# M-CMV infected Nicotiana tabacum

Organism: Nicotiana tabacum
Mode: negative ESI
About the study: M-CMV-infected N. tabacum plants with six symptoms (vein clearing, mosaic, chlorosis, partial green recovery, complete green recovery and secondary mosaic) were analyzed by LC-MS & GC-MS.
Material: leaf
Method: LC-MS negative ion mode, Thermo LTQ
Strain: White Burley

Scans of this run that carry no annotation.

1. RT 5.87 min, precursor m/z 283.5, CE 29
265.3=78
266.5=14
283.2=100

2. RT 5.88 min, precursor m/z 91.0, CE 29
59.0=1
70.9=1
88.9=2
90.9=100

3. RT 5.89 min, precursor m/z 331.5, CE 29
313.2=100
314.3=25
331.3=29

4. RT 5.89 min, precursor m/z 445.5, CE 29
191.0=12
295.3=6
313.4=100
314.3=19
331.3=21
332.3=5
415.4=42
416.4=13
427.3=14
428.4=5

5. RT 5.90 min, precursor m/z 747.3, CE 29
249.2=47
250.3=5
277.2=100
278.3=11
485.1=5
513.2=9

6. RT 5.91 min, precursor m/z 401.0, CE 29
148.8=9
190.3=12
198.0=15
260.2=13
267.1=9
272.1=9
281.5=12
283.3=11
300.0=8
311.2=42
312.4=11
355.1=16
356.9=19
358.5=7
370.9=14
372.2=9
373.5=19
374.8=16
382.2=23
383.4=100
384.4=15
401.4=19

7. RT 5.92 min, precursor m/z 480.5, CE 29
408.6=10
409.4=100
410.5=18
423.6=10
424.4=69
425.4=19

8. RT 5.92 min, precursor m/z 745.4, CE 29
249.0=47
277.2=100
485.2=7
507.4=35
508.4=8
513.1=11

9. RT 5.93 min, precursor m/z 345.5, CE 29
313.3=100
314.3=23
331.3=34
332.4=8

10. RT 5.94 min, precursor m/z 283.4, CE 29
215.0=4
221.2=3
238.4=3
239.2=14
240.2=3
250.4=4
251.2=3
253.4=4
264.1=8
265.2=77
266.1=14
268.3=3
283.3=100

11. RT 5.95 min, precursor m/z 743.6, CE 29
279.2=8
507.3=100
508.3=13
741.8=5

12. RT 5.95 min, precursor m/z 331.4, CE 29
313.3=100
314.2=23
331.2=30

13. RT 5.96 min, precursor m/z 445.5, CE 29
190.9=13
295.3=5
313.4=100
314.3=21
331.3=21
332.4=6
415.5=41
416.4=12
427.3=15
428.4=5

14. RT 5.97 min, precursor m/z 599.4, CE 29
523.5=5
541.4=100
581.3=88

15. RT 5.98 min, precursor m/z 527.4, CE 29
186.9=15
243.2=35
261.1=63
262.1=5
283.3=100
284.3=15

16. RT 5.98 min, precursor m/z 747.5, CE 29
249.1=14
251.1=50
277.2=100
278.1=6
279.2=8
507.5=10
508.4=22
509.3=30
510.3=4
513.1=8

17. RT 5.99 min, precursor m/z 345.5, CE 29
313.2=100
314.3=23
331.4=33
332.4=8

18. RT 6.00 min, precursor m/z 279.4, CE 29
251.3=4
259.2=5
261.2=100
262.3=19

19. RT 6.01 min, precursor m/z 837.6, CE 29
559.4=100
560.4=25

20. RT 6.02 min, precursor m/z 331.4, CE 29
313.3=100
314.3=22
331.3=30

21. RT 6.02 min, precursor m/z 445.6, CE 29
190.9=12
295.3=5
313.3=100
314.2=21
331.3=21
332.4=6
415.4=40
416.5=13
427.3=14
428.4=6

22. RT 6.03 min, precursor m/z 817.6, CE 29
537.3=100
538.4=26
561.3=53
562.4=12

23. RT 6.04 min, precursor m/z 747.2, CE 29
249.1=20
251.0=54
277.2=100
278.5=4
279.2=28
487.2=5
508.4=5
509.4=6
513.2=6

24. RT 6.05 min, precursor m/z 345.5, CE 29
313.4=100
314.3=20
331.3=32
332.3=8

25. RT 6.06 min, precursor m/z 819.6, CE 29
537.3=100
538.4=27
539.4=10
561.4=54
562.4=16
563.4=6
817.6=13

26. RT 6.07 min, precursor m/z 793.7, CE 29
225.0=5
537.4=100
538.4=24
700.8=5
701.8=12
702.7=5

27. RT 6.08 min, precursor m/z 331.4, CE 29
313.3=100
314.3=23
331.4=29

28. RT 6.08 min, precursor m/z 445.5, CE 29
191.0=13
295.3=5
313.2=100
314.2=21
331.2=23
332.4=6
415.4=42
416.4=13
427.4=16
428.4=6

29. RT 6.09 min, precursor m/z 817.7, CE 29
537.3=100
538.3=29
560.6=7
561.4=61
562.4=19

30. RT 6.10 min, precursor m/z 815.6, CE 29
537.3=100
538.3=23
559.4=72
560.5=18

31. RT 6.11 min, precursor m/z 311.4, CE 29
171.1=8
183.0=11
211.0=5
266.2=7
267.2=4
268.4=4
292.1=7
293.3=100
294.2=22
311.2=68

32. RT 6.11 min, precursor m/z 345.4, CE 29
313.2=100
314.3=24
331.3=34
332.2=10

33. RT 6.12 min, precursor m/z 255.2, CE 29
237.1=10
238.2=1
255.1=100

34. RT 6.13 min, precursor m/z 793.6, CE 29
224.9=4
537.3=100
538.4=23
701.7=5

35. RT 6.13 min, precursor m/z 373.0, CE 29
331.3=4
341.3=100
342.4=4
354.6=6
355.4=6
359.4=32

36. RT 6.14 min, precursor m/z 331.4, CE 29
313.3=100
314.3=23
331.3=30

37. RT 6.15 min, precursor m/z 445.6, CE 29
177.0=8
191.0=13
295.3=5
313.4=100
314.3=19
331.3=22
332.4=4
415.3=38
416.3=13
427.4=14
428.5=5

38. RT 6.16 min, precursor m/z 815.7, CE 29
537.4=81
538.4=20
555.5=4
559.4=100
560.4=27

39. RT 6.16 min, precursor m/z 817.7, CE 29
537.2=86
538.4=42
539.4=12
559.3=100
560.4=54
561.4=32
562.4=6
815.7=14

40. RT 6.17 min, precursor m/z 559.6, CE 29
427.4=100
428.4=36

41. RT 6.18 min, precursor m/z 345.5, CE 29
313.2=100
314.2=24
331.3=33
332.2=9

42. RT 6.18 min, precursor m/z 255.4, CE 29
139.1=1
193.1=1
211.0=2
237.2=12
240.6=3
255.2=100

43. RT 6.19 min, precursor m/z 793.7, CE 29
225.0=4
537.3=100
538.4=22
700.9=5
701.7=13
702.7=4

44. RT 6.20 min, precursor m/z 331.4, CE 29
313.2=100
314.3=25
331.4=31

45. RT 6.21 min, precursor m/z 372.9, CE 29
341.3=100
342.4=5
355.1=15
359.3=42

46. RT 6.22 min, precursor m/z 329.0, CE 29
229.2=10
255.3=16
285.3=6
295.1=4
297.2=5
310.2=16
311.2=100
312.2=28
329.3=6

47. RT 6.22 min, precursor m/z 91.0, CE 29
58.9=1
70.8=2
88.9=2
90.8=100

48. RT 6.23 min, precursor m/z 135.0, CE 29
90.7=100
134.9=23

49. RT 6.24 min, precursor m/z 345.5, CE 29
313.3=100
314.3=23
331.2=35
332.3=10

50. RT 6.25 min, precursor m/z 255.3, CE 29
210.9=1
237.2=12
238.3=3
255.2=100

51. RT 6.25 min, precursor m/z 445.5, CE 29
191.0=12
295.3=6
313.3=100
314.4=22
331.3=20
332.3=5
415.3=41
416.3=11
427.5=16
428.5=6

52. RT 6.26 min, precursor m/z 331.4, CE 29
313.4=100
314.4=21
331.3=29

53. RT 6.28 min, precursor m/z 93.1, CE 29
91.7=2
92.7=100

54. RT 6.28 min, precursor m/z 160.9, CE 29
58.8=19
70.6=8
72.8=33
82.9=16
84.8=14
86.7=7
88.7=37
96.8=24
98.8=9
100.7=49
102.7=7
112.8=35
114.6=20
115.7=8
116.7=73
124.9=7
130.3=13
130.9=100
132.9=77
142.3=10
143.0=17
160.9=16

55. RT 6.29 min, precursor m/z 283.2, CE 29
149.8=7
171.1=5
171.9=8
211.1=8
221.1=13
224.9=6
237.0=4
238.1=16
239.0=19
242.9=5
244.0=5
251.1=11
263.1=7
264.4=21
265.1=100
266.1=42
269.0=7
283.2=29

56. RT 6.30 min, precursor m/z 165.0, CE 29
60.7=9
73.8=21
74.8=17
75.8=9
83.8=8
86.7=12
92.9=26
99.9=12
101.0=22
102.0=30
102.9=10
119.0=9
120.7=100
121.9=12
133.0=45
133.9=10
136.0=33
136.8=84
147.0=56
148.0=8
148.9=52
164.9=36

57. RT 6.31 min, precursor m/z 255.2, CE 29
161.0=1
165.1=2
170.9=1
184.0=2
193.3=2
194.8=3
197.4=2
209.2=1
209.8=1
211.1=12
211.9=1
214.2=1
223.1=1
225.3=1
234.3=1
235.2=1
236.3=3
237.2=19
255.3=100

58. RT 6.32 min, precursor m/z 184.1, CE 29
68.9=12
88.7=90
89.7=8
90.9=14
91.8=10
114.9=13
115.9=19
119.9=22
120.8=22
122.8=19
123.8=29
132.8=23
138.8=21
139.7=11
141.0=26
146.0=37
147.0=20
153.0=16
154.8=20
163.8=10
164.9=70
165.9=100

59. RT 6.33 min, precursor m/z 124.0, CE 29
59.7=9
61.8=46
79.6=37
90.8=19
91.9=11
92.9=10
96.9=5
103.9=12
104.8=50
105.9=7
123.9=100

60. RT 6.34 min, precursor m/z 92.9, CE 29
59.9=1
71.9=1
72.9=1
92.7=100

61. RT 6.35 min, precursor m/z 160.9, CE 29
58.7=17
72.7=37
82.8=8
84.8=13
86.9=6
88.7=31
96.8=27
98.8=10
100.9=30
102.9=5
112.9=33
114.9=10
116.1=8
116.8=68
130.8=100
132.8=81
140.8=5
142.9=15
161.0=12

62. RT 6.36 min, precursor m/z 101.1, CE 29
72.8=1
81.8=1
100.7=100

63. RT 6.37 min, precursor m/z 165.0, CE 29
73.8=23
74.8=24
75.8=10
92.8=25
99.8=13
101.0=22
101.9=44
102.9=17
118.0=11
120.2=11
120.9=56
131.9=14
133.0=41
133.9=9
136.0=33
136.9=100
146.0=11
146.9=67
148.0=10
148.9=45
149.9=12
164.9=32
